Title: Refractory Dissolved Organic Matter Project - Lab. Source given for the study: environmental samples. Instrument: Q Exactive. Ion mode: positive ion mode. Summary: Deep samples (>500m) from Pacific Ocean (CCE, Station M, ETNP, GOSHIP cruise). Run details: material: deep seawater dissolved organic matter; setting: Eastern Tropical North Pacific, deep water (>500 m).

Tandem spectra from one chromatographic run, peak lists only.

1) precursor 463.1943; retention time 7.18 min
1. 325.1447, 21
2. 329.1386, 16
3. 343.1534, 17
4. 371.1500, 17
5. 385.1630, 18
6. 403.1785, 24
7. 419.2058, 27
8. 431.1685, 31
9. 445.1810, 23
10. 463.1999, 999

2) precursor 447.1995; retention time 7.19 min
1. 309.1494, 731
2. 337.1447, 709
3. 341.1383, 696
4. 341.1748, 682
5. 355.1548, 789
6. 369.1707, 999
7. 373.1659, 678
8. 387.1818, 946
9. 403.1677, 694
10. 415.1777, 924

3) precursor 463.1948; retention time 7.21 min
1. 343.1512, 20
2. 353.1394, 15
3. 371.1468, 21
4. 385.1620, 29
5. 401.1973, 16
6. 403.1766, 23
7. 419.2058, 16
8. 431.1700, 32
9. 445.1784, 21
10. 463.1996, 999

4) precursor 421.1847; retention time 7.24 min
1. 283.1334, 73
2. 301.1451, 64
3. 311.1295, 71
4. 315.1602, 57
5. 329.1397, 72
6. 343.1556, 106
7. 361.1673, 102
8. 389.1580, 84
9. 403.1718, 54
10. 421.1863, 999

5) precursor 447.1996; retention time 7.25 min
1. 309.1488, 717
2. 313.1445, 556
3. 327.1230, 570
4. 327.1597, 658
5. 341.1763, 638
6. 355.1542, 658
7. 369.1711, 811
8. 387.1811, 819
9. 415.1772, 999
10. 429.1874, 709

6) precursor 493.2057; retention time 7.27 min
1. 299.1268, 21
2. 355.1534, 24
3. 373.1630, 22
4. 383.1496, 21
5. 431.2038, 24
6. 433.1860, 24
7. 449.2240, 24
8. 461.1826, 48
9. 475.1900, 31
10. 493.2118, 999

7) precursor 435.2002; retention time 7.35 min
1. 283.1330, 654
2. 297.1493, 700
3. 315.1601, 692
4. 325.1444, 735
5. 343.1553, 927
6. 357.1708, 999
7. 361.1635, 691
8. 375.1825, 865
9. 385.1667, 699
10. 403.1766, 821

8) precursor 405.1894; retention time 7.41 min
1. 285.1476, 112
2. 299.1273, 106
3. 313.1430, 152
4. 327.1589, 187
5. 331.1539, 116
6. 345.1338, 111
7. 345.1695, 210
8. 373.1649, 172
9. 387.1793, 113
10. 405.1924, 999

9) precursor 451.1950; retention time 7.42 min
1. 299.1276, 42
2. 313.1435, 42
3. 331.1550, 35
4. 341.1389, 42
5. 359.1498, 39
6. 373.1653, 56
7. 391.1833, 43
8. 419.1697, 67
9. 433.1847, 32
10. 451.1997, 999

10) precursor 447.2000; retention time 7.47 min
1. 295.1312, 678
2. 309.1469, 883
3. 327.1582, 945
4. 337.1415, 727
5. 341.1735, 937
6. 355.1531, 993
7. 369.1680, 999
8. 387.1805, 881
9. 415.1750, 938
10. 429.1877, 994

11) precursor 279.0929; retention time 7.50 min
1. 219.0557, 27
2. 219.0992, 29
3. 219.1171, 15
4. 219.1377, 16
5. 237.1273, 20
6. 251.1070, 41
7. 251.1426, 39
8. 261.1121, 20
9. 264.1134, 14
10. 279.0942, 999

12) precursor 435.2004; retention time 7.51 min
1. 297.1483, 659
2. 315.1590, 671
3. 325.1440, 815
4. 329.1749, 658
5. 343.1543, 781
6. 357.1700, 999
7. 361.1650, 661
8. 375.1797, 759
9. 385.1652, 607
10. 403.1752, 753

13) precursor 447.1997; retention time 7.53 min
1. 309.1494, 654
2. 313.1445, 534
3. 327.1608, 711
4. 337.1448, 526
5. 341.1764, 652
6. 355.1564, 819
7. 369.1715, 779
8. 387.1812, 999
9. 415.1747, 886
10. 429.1884, 712

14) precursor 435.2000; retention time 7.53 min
1. 297.1469, 717
2. 311.1631, 640
3. 315.1582, 717
4. 325.1422, 740
5. 329.1739, 659
6. 343.1533, 999
7. 357.1689, 936
8. 375.1427, 700
9. 375.1815, 855
10. 403.1771, 843

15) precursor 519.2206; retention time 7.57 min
1. 159.1145, 320
2. 189.0887, 417
3. 381.1676, 360
4. 385.1653, 349
5. 427.1752, 387
6. 459.2030, 425
7. 475.1897, 516
8. 475.2420, 611
9. 487.1992, 999
10. 501.2022, 746

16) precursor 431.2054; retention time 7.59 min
1. 311.1328, 720
2. 311.1629, 705
3. 339.1576, 708
4. 353.1743, 971
5. 357.1696, 687
6. 371.1467, 759
7. 371.1858, 999
8. 399.1404, 798
9. 399.1828, 753
10. 413.1956, 675

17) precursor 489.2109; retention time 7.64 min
1. 337.1428, 26
2. 355.1559, 31
3. 369.1702, 33
4. 397.1649, 36
5. 411.1759, 26
6. 429.1914, 27
7. 445.2264, 35
8. 457.1842, 40
9. 471.1923, 35
10. 489.2157, 999

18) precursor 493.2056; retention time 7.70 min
1. 337.1444, 21
2. 341.1401, 21
3. 355.1573, 24
4. 383.1466, 34
5. 415.1760, 21
6. 433.1860, 25
7. 449.2177, 32
8. 461.1753, 55
9. 475.1895, 27
10. 493.2078, 999

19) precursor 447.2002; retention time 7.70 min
1. 295.1326, 45
2. 323.1643, 47
3. 327.1587, 63
4. 341.1754, 48
5. 355.1541, 68
6. 369.1702, 77
7. 387.1805, 56
8. 415.1762, 77
9. 429.1845, 51
10. 447.2056, 999

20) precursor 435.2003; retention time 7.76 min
1. 297.1467, 76
2. 315.1576, 80
3. 325.1415, 86
4. 329.1370, 66
5. 339.1581, 62
6. 343.1529, 98
7. 357.1685, 112
8. 375.1825, 63
9. 403.1771, 77
10. 435.2068, 999

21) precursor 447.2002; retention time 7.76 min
1. 309.1494, 43
2. 327.1609, 55
3. 337.1452, 44
4. 341.1767, 39
5. 355.1548, 62
6. 369.1712, 53
7. 387.1811, 73
8. 415.1746, 70
9. 429.1844, 41
10. 447.2042, 999

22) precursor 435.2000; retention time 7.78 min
1. 283.1323, 652
2. 297.1477, 681
3. 315.1586, 623
4. 325.1430, 636
5. 329.1386, 609
6. 343.1544, 958
7. 357.1698, 999
8. 361.1650, 609
9. 403.1755, 748
10. 417.1885, 607

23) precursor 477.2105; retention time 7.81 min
1. 297.1489, 427
2. 325.1439, 463
3. 339.1595, 550
4. 353.1751, 508
5. 357.1679, 523
6. 385.1646, 616
7. 417.1941, 669
8. 433.2291, 520
9. 445.1859, 999
10. 459.1954, 460

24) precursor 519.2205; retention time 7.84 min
1. 475.2381, 36
2. 487.1934, 49
3. 519.2256, 999

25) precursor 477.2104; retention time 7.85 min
1. 325.1426, 555
2. 339.1585, 692
3. 343.1539, 447
4. 367.1563, 440
5. 381.1686, 471
6. 385.1647, 626
7. 417.1894, 612
8. 433.2257, 563
9. 445.1882, 999
10. 459.1995, 446

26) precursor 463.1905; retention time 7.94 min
1. 283.1317, 25
2. 311.1290, 26
3. 325.1448, 32
4. 343.1555, 24
5. 353.1409, 28
6. 357.1717, 26
7. 371.1506, 32
8. 403.1726, 30
9. 431.1643, 43
10. 463.1927, 999

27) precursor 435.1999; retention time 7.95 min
1. 283.1327, 63
2. 297.1479, 73
3. 325.1435, 65
4. 329.1434, 65
5. 329.1674, 62
6. 343.1540, 117
7. 357.1704, 98
8. 375.1814, 82
9. 403.1766, 95
10. 435.2050, 999

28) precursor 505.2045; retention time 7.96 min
1. 177.0906, 18
2. 189.0904, 16
3. 353.1756, 17
4. 367.1544, 17
5. 367.1900, 16
6. 461.2132, 44
7. 469.1833, 21
8. 473.1699, 40
9. 487.2366, 20
10. 505.2000, 999

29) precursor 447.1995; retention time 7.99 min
1. 309.1487, 44
2. 327.1595, 45
3. 337.1437, 43
4. 341.1692, 38
5. 355.1543, 60
6. 369.1704, 55
7. 369.2005, 45
8. 387.1813, 68
9. 415.1701, 58
10. 447.2021, 999

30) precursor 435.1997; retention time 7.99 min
1. 297.1501, 75
2. 301.1450, 52
3. 315.1602, 61
4. 325.1450, 67
5. 343.1560, 76
6. 357.1719, 79
7. 375.1822, 83
8. 403.1743, 89
9. 417.1875, 55
10. 435.2046, 999

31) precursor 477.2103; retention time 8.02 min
1. 319.1506, 31
2. 339.1591, 36
3. 357.1703, 31
4. 367.1542, 34
5. 385.1638, 37
6. 399.1779, 32
7. 417.1879, 31
8. 445.1832, 56
9. 459.1922, 30
10. 477.2155, 999

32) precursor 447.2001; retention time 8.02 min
1. 309.1494, 41
2. 323.1650, 44
3. 327.1603, 48
4. 337.1440, 43
5. 341.1756, 41
6. 355.1546, 62
7. 369.1709, 68
8. 387.1806, 58
9. 415.1732, 73
10. 447.2024, 999

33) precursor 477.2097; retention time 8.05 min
1. 283.1315, 28
2. 325.1433, 25
3. 339.1571, 28
4. 343.1503, 28
5. 357.1728, 25
6. 367.1538, 30
7. 385.1611, 28
8. 399.1754, 30
9. 445.1826, 56
10. 477.2154, 999

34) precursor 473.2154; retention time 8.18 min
1. 353.1378, 35
2. 353.1751, 39
3. 367.1881, 33
4. 381.1699, 42
5. 395.1855, 34
6. 399.1775, 36
7. 413.1959, 36
8. 441.1908, 52
9. 455.2003, 47
10. 473.2208, 999

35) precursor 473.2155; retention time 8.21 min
1. 353.1750, 31
2. 363.1598, 29
3. 367.1909, 32
4. 381.1670, 30
5. 395.1873, 30
6. 413.1964, 52
7. 423.1748, 28
8. 441.1920, 42
9. 455.2014, 45
10. 473.2213, 999

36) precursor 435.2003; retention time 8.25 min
1. 283.1327, 48
2. 297.1489, 52
3. 315.1595, 62
4. 325.1444, 56
5. 339.1601, 45
6. 343.1548, 96
7. 357.1711, 77
8. 375.1830, 56
9. 403.1749, 63
10. 435.2028, 999

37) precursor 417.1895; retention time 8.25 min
1. 283.1334, 40
2. 297.1496, 57
3. 311.1644, 48
4. 325.1446, 70
5. 339.1600, 68
6. 339.1971, 43
7. 343.1552, 45
8. 357.1709, 97
9. 385.1655, 70
10. 417.1886, 999

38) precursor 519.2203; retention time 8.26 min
1. 475.2301, 42
2. 487.1904, 46
3. 519.2198, 999

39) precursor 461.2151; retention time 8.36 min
1. 309.1488, 521
2. 323.1641, 523
3. 341.1749, 606
4. 351.1592, 629
5. 365.1744, 490
6. 369.1699, 622
7. 383.1851, 685
8. 401.1982, 646
9. 429.1913, 999
10. 443.2019, 599

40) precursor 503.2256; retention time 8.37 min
1. 161.0952, 22
2. 215.1070, 22
3. 313.1442, 22
4. 323.1654, 24
5. 351.1596, 23
6. 365.1747, 21
7. 397.2021, 22
8. 459.2415, 32
9. 471.2029, 37
10. 503.2304, 999

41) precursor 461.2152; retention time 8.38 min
1. 309.1495, 527
2. 323.1654, 594
3. 337.1815, 442
4. 341.1397, 499
5. 341.1764, 562
6. 351.1617, 477
7. 369.1720, 754
8. 383.1872, 679
9. 401.1979, 730
10. 429.1899, 999

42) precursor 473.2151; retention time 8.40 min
1. 335.1623, 27
2. 353.1750, 28
3. 367.1911, 36
4. 395.1841, 31
5. 399.1798, 25
6. 413.1939, 36
7. 441.1889, 55
8. 455.1955, 25
9. 455.2542, 30
10. 473.2198, 999

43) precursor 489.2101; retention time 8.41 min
1. 351.1602, 28
2. 369.1718, 23
3. 411.1734, 23
4. 411.2234, 22
5. 429.1862, 28
6. 445.2192, 28
7. 457.1788, 37
8. 457.2361, 22
9. 471.2393, 29
10. 489.2065, 999

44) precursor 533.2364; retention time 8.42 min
1. 177.0902, 22
2. 187.1117, 22
3. 413.1958, 20
4. 427.1738, 20
5. 473.2144, 28
6. 489.2462, 26
7. 497.2194, 23
8. 501.2141, 56
9. 515.2322, 23
10. 533.2399, 999

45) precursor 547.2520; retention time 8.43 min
1. 151.0749, 479
2. 165.0915, 437
3. 177.0913, 504
4. 179.1065, 450
5. 245.1181, 436
6. 487.2407, 651
7. 503.2608, 553
8. 511.2346, 551
9. 515.2369, 999
10. 529.2454, 513

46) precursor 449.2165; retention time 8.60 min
1. 297.1472, 39
2. 311.1636, 43
3. 325.1422, 40
4. 329.1753, 44
5. 339.1584, 53
6. 357.1698, 69
7. 371.1851, 54
8. 389.1989, 52
9. 417.1913, 73
10. 449.2227, 999

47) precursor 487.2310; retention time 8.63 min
1. 349.1808, 524
2. 367.1534, 499
3. 367.1909, 514
4. 377.1758, 514
5. 395.1857, 503
6. 409.1998, 599
7. 427.2122, 501
8. 443.2463, 602
9. 455.2073, 999
10. 469.2121, 585

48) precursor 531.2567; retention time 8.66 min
1. 175.0744, 575
2. 177.0899, 661
3. 191.1056, 646
4. 229.1210, 666
5. 241.1218, 557
6. 309.1483, 631
7. 487.2328, 673
8. 499.2042, 959
9. 499.2402, 999
10. 527.9992, 836

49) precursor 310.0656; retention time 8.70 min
1. 81.0694, 75
2. 107.0850, 52
3. 123.1163, 203
4. 147.1163, 289
5. 165.1268, 229
6. 182.1533, 122
7. 251.0283, 50
8. 275.0279, 83
9. 293.0389, 233
10. 310.0671, 999

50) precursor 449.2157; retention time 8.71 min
1. 297.1463, 628
2. 311.1630, 789
3. 325.1414, 597
4. 325.1776, 466
5. 339.1580, 757
6. 357.1675, 858
7. 371.1832, 487
8. 375.1783, 479
9. 389.1992, 544
10. 417.1927, 999

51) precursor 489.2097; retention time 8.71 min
1. 203.1063, 646
2. 337.1439, 834
3. 337.1803, 689
4. 351.1949, 625
5. 379.1898, 868
6. 397.2019, 623
7. 411.2175, 700
8. 445.2115, 847
9. 457.1743, 999
10. 457.2247, 690

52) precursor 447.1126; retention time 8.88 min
1. 355.1881, 5
2. 411.1770, 6
3. 415.1689, 6
4. 432.0863, 9
5. 447.1125, 999

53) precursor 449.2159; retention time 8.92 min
1. 311.1644, 38
2. 325.1441, 38
3. 329.1750, 33
4. 339.1602, 43
5. 353.1752, 30
6. 357.1714, 48
7. 357.2041, 33
8. 413.1921, 43
9. 417.1877, 54
10. 449.2184, 999

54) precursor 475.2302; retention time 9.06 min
1. 189.0898, 24
2. 309.1474, 22
3. 337.1791, 31
4. 365.1721, 34
5. 383.2219, 22
6. 397.2004, 26
7. 415.2117, 28
8. 443.2048, 56
9. 457.2602, 24
10. 475.2354, 999

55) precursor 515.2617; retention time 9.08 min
1. 215.1057, 50
2. 471.2343, 41
3. 471.2761, 41
4. 483.2440, 76
5. 497.2529, 46
6. 515.2585, 999

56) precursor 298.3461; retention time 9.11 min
1. 297.0651, 9
2. 298.0763, 432
3. 298.1326, 29
4. 298.3457, 999

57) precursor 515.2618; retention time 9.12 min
1. 159.0798, 31
2. 199.1110, 31
3. 231.1383, 32
4. 377.1751, 32
5. 437.2335, 36
6. 483.2008, 43
7. 483.2484, 56
8. 497.2560, 48
9. 503.9995, 36
10. 515.2607, 999

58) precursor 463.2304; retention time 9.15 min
1. 119.0859, 416
2. 123.0804, 572
3. 269.1548, 425
4. 325.1811, 461
5. 353.1783, 586
6. 385.2039, 451
7. 413.2017, 469
8. 427.2118, 999
9. 431.2094, 913
10. 445.2312, 430

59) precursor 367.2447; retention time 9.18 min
1. 265.1224, 28
2. 293.1515, 34
3. 307.1322, 44
4. 307.1684, 86
5. 321.1839, 34
6. 335.1644, 40
7. 339.1947, 32
8. 349.1791, 47
9. 349.2147, 25
10. 367.2461, 999

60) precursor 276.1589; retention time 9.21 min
1. 220.0974, 5
2. 276.1588, 999

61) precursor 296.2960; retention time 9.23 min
1. 295.0482, 11
2. 296.0611, 536
3. 296.1171, 70
4. 296.2937, 999

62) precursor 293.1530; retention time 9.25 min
1. 233.1370, 12
2. 251.1077, 7
3. 251.1439, 7
4. 265.1216, 12
5. 265.1585, 14
6. 273.0328, 10
7. 278.1301, 10
8. 287.0490, 9
9. 291.0454, 7
10. 293.1536, 999

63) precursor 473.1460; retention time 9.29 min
1. 367.1905, 11
2. 381.1702, 10
3. 381.2090, 8
4. 395.2223, 9
5. 413.2338, 13
6. 441.1898, 10
7. 441.2301, 10
8. 456.0029, 13
9. 458.1274, 10
10. 473.1481, 999

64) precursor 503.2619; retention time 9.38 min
1. 123.0792, 503
2. 173.0944, 507
3. 189.0892, 488
4. 229.1218, 497
5. 231.1362, 437
6. 245.1153, 496
7. 323.1642, 562
8. 351.1931, 437
9. 467.1921, 894
10. 471.2380, 999

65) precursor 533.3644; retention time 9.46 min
1. 121.1001, 14
2. 123.0804, 14
3. 203.1065, 13
4. 205.1223, 13
5. 221.1172, 12
6. 497.2155, 23
7. 497.2682, 28
8. 501.2114, 14
9. 527.9974, 26
10. 533.3693, 999

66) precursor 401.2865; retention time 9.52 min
1. 274.9047, 44
2. 309.1494, 35
3. 309.1859, 47
4. 323.2007, 42
5. 341.1758, 50
6. 341.2119, 59
7. 369.1701, 39
8. 369.2076, 64
9. 383.2225, 33
10. 401.2891, 999

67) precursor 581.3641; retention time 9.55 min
1. 545.2740, 11
2. 581.3640, 999

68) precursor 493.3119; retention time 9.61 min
1. 72.0802, 44
2. 88.0210, 193
3. 116.0523, 558
4. 401.0467, 38
5. 401.9759, 39
6. 403.9910, 52
7. 423.0291, 67
8. 427.0618, 88
9. 457.2166, 63
10. 493.3142, 999

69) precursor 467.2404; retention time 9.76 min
1. 171.1160, 34
2. 210.1860, 54
3. 347.1634, 31
4. 393.2053, 26
5. 423.2531, 35
6. 431.2063, 44
7. 435.2166, 31
8. 449.2685, 26
9. 455.9972, 55
10. 467.2415, 999

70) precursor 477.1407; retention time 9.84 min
1. 209.0777, 7
2. 227.0882, 8
3. 255.0831, 192
4. 290.9194, 11
5. 293.1172, 6
6. 297.0947, 17
7. 329.0770, 6
8. 441.1671, 24
9. 441.2244, 15
10. 477.1396, 999

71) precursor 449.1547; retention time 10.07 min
1. 133.0643, 999
2. 368.0401, 27
3. 383.0960, 109
4. 385.1133, 24
5. 389.2083, 24
6. 403.1223, 215
7. 421.1327, 744
8. 426.1378, 242
9. 431.9965, 26
10. 444.1483, 159

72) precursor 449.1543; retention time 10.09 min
1. 133.0642, 578
2. 183.1168, 29
3. 367.1070, 35
4. 383.0963, 173
5. 403.1224, 315
6. 408.1323, 37
7. 421.1329, 999
8. 426.1381, 287
9. 432.0025, 33
10. 444.1478, 202

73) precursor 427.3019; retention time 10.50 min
1. 167.1036, 15
2. 189.0152, 9
3. 301.1396, 17
4. 315.1187, 23
5. 315.1543, 6
6. 427.3002, 999

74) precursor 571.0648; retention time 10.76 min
1. 321.1623, 369
2. 322.1342, 254
3. 335.1782, 548
4. 350.2017, 771
5. 353.1520, 257
6. 409.2147, 618
7. 433.0782, 994
8. 435.0761, 999
9. 489.1404, 295
10. 491.1387, 320

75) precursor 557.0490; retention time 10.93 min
1. 91.0536, 159
2. 193.1004, 175
3. 194.1083, 690
4. 196.9953, 999
5. 198.9933, 993
6. 265.1217, 108
7. 273.0264, 975
8. 275.0244, 934
9. 283.1319, 362
10. 395.1995, 372

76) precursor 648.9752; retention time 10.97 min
1. 196.9950, 232
2. 343.0303, 302
3. 413.0889, 493
4. 428.1112, 402
5. 431.0623, 318
6. 487.1242, 442
7. 510.9876, 488
8. 512.9863, 999
9. 541.0540, 326
10. 569.0486, 274

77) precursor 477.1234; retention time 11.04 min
1. 198.9930, 69
2. 235.0743, 383
3. 263.1416, 55
4. 275.0251, 46
5. 276.1146, 32
6. 283.1327, 31
7. 291.1369, 301
8. 343.0136, 225
9. 399.0771, 107
10. 477.1217, 999

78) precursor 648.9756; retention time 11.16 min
1. 237.0904, 461
2. 274.9060, 201
3. 276.9043, 380
4. 349.1939, 539
5. 413.0889, 209
6. 428.1122, 276
7. 431.0606, 195
8. 487.1240, 339
9. 510.9876, 485
10. 512.9859, 999

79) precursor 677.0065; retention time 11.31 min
1. 196.9954, 554
2. 198.9926, 389
3. 343.0313, 378
4. 370.0930, 294
5. 441.1200, 345
6. 456.1430, 290
7. 459.0911, 418
8. 515.1571, 617
9. 539.0212, 467
10. 541.0167, 999

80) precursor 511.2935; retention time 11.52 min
1. 110.8972, 358
2. 117.1113, 366
3. 165.0182, 413
4. 170.8378, 423
5. 196.9980, 429
6. 254.0619, 459
7. 273.0284, 947
8. 288.8653, 415
9. 295.3625, 370
10. 371.1653, 999

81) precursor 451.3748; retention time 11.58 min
1. 86.0581, 16
2. 142.8548, 18
3. 216.9014, 17
4. 339.2534, 32
5. 359.3102, 73
6. 360.3261, 43
7. 361.3256, 395
8. 373.1756, 17
9. 405.3182, 36
10. 451.3794, 999

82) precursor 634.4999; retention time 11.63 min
1. 266.1721, 63
2. 281.1712, 135
3. 376.3172, 805
4. 377.3200, 88
5. 634.4991, 999

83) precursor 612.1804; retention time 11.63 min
1. 91.0568, 420
2. 167.0548, 289
3. 239.0941, 525
4. 241.0909, 230
5. 285.0086, 210
6. 299.0606, 364
7. 301.0580, 300
8. 355.0686, 600
9. 356.0693, 362
10. 357.0666, 999

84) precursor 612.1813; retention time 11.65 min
1. 91.0569, 398
2. 167.0549, 298
3. 239.0943, 518
4. 241.0912, 242
5. 299.0609, 366
6. 301.0584, 293
7. 355.0688, 583
8. 356.0694, 340
9. 357.0669, 999
10. 420.9920, 215

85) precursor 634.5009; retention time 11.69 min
1. 281.1716, 116
2. 376.3176, 763
3. 634.4997, 999

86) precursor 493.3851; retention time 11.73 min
1. 64.0320, 48
2. 72.9977, 49
3. 128.9425, 52
4. 173.9264, 58
5. 310.1763, 50
6. 354.8566, 54
7. 359.3894, 51
8. 411.6802, 49
9. 433.3639, 280
10. 493.3840, 999

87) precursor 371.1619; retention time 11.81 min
1. 104.9868, 6
2. 152.0221, 7
3. 160.1423, 8
4. 217.1099, 7
5. 256.7220, 7
6. 293.1154, 8
7. 328.2058, 9
8. 339.0405, 7
9. 356.2368, 12
10. 371.1615, 999

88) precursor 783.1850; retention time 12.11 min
1. 129.8416, 10
2. 130.8335, 8
3. 165.9262, 9
4. 253.0002, 9
5. 331.1085, 10
6. 333.8038, 8
7. 377.3727, 9
8. 501.3593, 9
9. 726.9959, 8
10. 783.1840, 999

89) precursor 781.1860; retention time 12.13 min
1. 87.9780, 69
2. 182.0063, 70
3. 256.2459, 67
4. 356.0714, 105
5. 364.9660, 72
6. 477.3392, 72
7. 526.2296, 67
8. 706.6957, 74
9. 731.3426, 73
10. 781.1835, 999

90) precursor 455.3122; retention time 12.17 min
1. 141.1275, 37
2. 171.0050, 36
3. 181.1196, 26
4. 260.9067, 14
5. 315.1556, 220
6. 329.1362, 33
7. 329.1739, 87
8. 371.1785, 14
9. 387.1801, 50
10. 455.3180, 999

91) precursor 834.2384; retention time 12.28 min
1. 167.0549, 551
2. 239.0942, 835
3. 299.0609, 999
4. 300.0610, 418
5. 301.0587, 473
6. 355.0688, 829
7. 356.0700, 447
8. 357.0668, 572
9. 359.0274, 456
10. 361.0257, 301

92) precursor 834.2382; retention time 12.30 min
1. 167.0551, 624
2. 239.0944, 948
3. 299.0608, 998
4. 300.0616, 387
5. 301.0586, 505
6. 355.0689, 999
7. 356.0694, 519
8. 357.0667, 653
9. 359.0269, 525
10. 361.0256, 335

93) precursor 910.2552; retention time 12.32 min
1. 167.0545, 534
2. 239.0945, 727
3. 240.0951, 414
4. 241.0911, 444
5. 299.0609, 551
6. 301.0581, 508
7. 357.0678, 509
8. 359.0271, 624
9. 360.0278, 567
10. 361.0249, 999

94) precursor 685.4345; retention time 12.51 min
1. 670.4099, 7
2. 685.4332, 999

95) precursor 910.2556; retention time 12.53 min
1. 91.0567, 405
2. 167.0548, 595
3. 239.0940, 879
4. 241.0910, 471
5. 299.0600, 703
6. 301.0581, 560
7. 357.0662, 514
8. 359.0297, 539
9. 360.0282, 551
10. 361.0248, 999

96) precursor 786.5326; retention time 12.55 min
1. 114.9294, 69
2. 125.8751, 64
3. 224.1643, 64
4. 424.0918, 69
5. 441.1523, 69
6. 471.5365, 63
7. 640.0280, 63
8. 650.0631, 70
9. 762.0304, 62
10. 786.5334, 999

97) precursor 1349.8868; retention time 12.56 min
1. 99.9387, 27
2. 131.9243, 27
3. 301.0803, 32
4. 495.9405, 35
5. 685.4321, 528
6. 686.4361, 999
7. 687.4380, 486
8. 826.5020, 28
9. 998.5341, 36
10. 1001.1912, 30

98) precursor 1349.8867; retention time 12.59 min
1. 84.8998, 32
2. 100.0647, 31
3. 210.7987, 37
4. 324.1735, 37
5. 685.4340, 478
6. 686.4360, 999
7. 687.4406, 428
8. 1139.0758, 31
9. 1153.1222, 34
10. 1196.0386, 34

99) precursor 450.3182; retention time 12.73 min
1. 358.3065, 211
2. 360.3223, 999
3. 376.3174, 29
4. 404.3118, 85
5. 450.3172, 996

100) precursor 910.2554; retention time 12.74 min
1. 167.0548, 571
2. 239.0943, 719
3. 240.0957, 394
4. 241.0914, 416
5. 299.0611, 659
6. 301.0581, 516
7. 357.0661, 559
8. 359.0299, 606
9. 360.0278, 567
10. 361.0247, 999

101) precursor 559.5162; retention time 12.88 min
1. 558.5042, 11
2. 559.3995, 105
3. 559.5148, 999

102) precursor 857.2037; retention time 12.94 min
1. 96.0400, 8
2. 114.0429, 9
3. 119.8884, 9
4. 159.8599, 13
5. 165.9051, 8
6. 204.1935, 8
7. 234.9601, 9
8. 340.7404, 9
9. 453.3480, 8
10. 857.2023, 999

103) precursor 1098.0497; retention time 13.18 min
1. 55.9636, 56
2. 60.0206, 57
3. 137.1749, 62
4. 151.8943, 71
5. 180.0616, 58
6. 400.3615, 59
7. 559.5135, 630
8. 560.5181, 999
9. 561.5212, 540
10. 697.9525, 61

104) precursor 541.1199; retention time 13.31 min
1. 78.9867, 23
2. 89.1028, 24
3. 160.8636, 21
4. 256.2638, 60
5. 283.1295, 21
6. 285.2922, 32
7. 311.2963, 59
8. 312.1101, 20
9. 337.1400, 40
10. 541.1189, 999

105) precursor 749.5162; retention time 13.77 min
1. 72.0433, 64
2. 195.1632, 67
3. 225.1095, 539
4. 229.2123, 70
5. 243.1159, 63
6. 279.7552, 63
7. 465.2453, 649
8. 525.4147, 148
9. 547.3941, 999
10. 749.5170, 876

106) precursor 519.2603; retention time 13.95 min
1. 90.9767, 140
2. 113.0320, 57
3. 113.0723, 64
4. 115.9809, 65
5. 144.1231, 63
6. 218.7720, 63
7. 266.9580, 107
8. 371.1611, 296
9. 502.1079, 67
10. 519.2611, 999

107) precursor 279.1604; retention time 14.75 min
1. 133.1022, 103
2. 149.0224, 999
3. 155.9553, 109
4. 163.0293, 108
5. 170.9444, 134
6. 177.0902, 135
7. 219.0553, 201
8. 219.1373, 174
9. 243.2803, 112
10. 279.1585, 321

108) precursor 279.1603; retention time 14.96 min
1. 77.0983, 123
2. 149.0232, 999
3. 173.7905, 140
4. 218.9202, 129
5. 219.1020, 231
6. 233.1529, 224
7. 251.0432, 140
8. 251.1063, 179
9. 261.1126, 222
10. 279.1633, 467

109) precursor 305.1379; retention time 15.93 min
1. 199.1110, 156
2. 217.1216, 163
3. 231.1379, 146
4. 245.0804, 180
5. 245.1153, 312
6. 259.0965, 148
7. 259.1309, 410
8. 287.1269, 233
9. 287.1632, 146
10. 305.1400, 999

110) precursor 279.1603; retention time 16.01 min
1. 149.0224, 999
2. 167.0338, 329
3. 191.0696, 254
4. 191.1059, 374
5. 205.1205, 267
6. 219.0649, 285
7. 219.1005, 424
8. 233.1155, 578
9. 261.1112, 263
10. 279.1589, 489
